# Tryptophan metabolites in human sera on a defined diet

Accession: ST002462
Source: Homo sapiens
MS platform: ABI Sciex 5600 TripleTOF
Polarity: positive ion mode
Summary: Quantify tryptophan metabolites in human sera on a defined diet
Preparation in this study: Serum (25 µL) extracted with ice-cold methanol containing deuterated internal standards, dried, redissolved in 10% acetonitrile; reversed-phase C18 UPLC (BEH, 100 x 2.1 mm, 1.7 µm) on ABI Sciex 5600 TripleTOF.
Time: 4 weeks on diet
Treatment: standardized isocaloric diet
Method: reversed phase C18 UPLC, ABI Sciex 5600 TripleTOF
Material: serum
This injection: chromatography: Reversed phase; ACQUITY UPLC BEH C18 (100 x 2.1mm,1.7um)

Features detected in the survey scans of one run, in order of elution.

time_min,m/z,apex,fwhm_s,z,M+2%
8.51,256.292,4.3e1,18,-,-
8.55,97.071,4.2e2,7,-,-
8.55,493.360,3.9e2,16,-,-
8.55,69.998,2.0e2,37,-,-
8.55,84.051,1.7e2,12,-,-
8.59,126.972,3.2e2,18,-,-
8.59,97.973,3.0e2,25,-,-
8.59,55.011,2.8e2,41,-,-
8.59,183.119,2.3e2,14,-,-
8.59,91.061,1.9e2,21,-,-
8.59,165.107,1.5e2,23,-,-
8.59,167.121,1.4e2,32,-,-
8.59,149.107,1.4e2,41,-,-
8.59,293.167,1.1e2,25,-,-
8.59,209.100,9.3e1,18,-,-
8.59,155.096,7.3e1,30,-,-
8.59,243.183,7.1e1,30,-,-
8.63,233.010,5.7e2,9,-,-
8.63,180.005,3.3e2,7,-,-
8.63,226.992,2.3e2,7,-,-
8.63,188.075,1.7e2,23,-,-
8.63,221.210,8.3e1,21,-,-
8.63,253.206,5.7e1,21,-,-
8.66,215.080,5.5e2,14,-,-
8.66,193.142,4.3e2,16,-,-
8.66,143.068,2.4e2,7,-,-
8.66,79.059,1.9e2,11,-,-
8.66,83.055,9.7e1,48,-,-
8.66,175.129,9.0e1,23,-,-
8.70,212.186,4.5e2,11,-,-
8.70,195.157,2.3e2,16,-,-
8.70,267.188,7.8e1,23,-,-
8.74,155.121,3.3e2,11,-,-
8.74,121.111,2.8e2,7,-,-
8.74,353.292,1.4e2,16,-,-
8.74,263.118,6.5e1,16,-,-
8.78,139.124,5.8e2,7,-,-
8.78,181.099,1.3e2,11,-,-
8.78,105.078,7.8e1,28,-,-
8.82,107.094,5.9e2,9,-,-
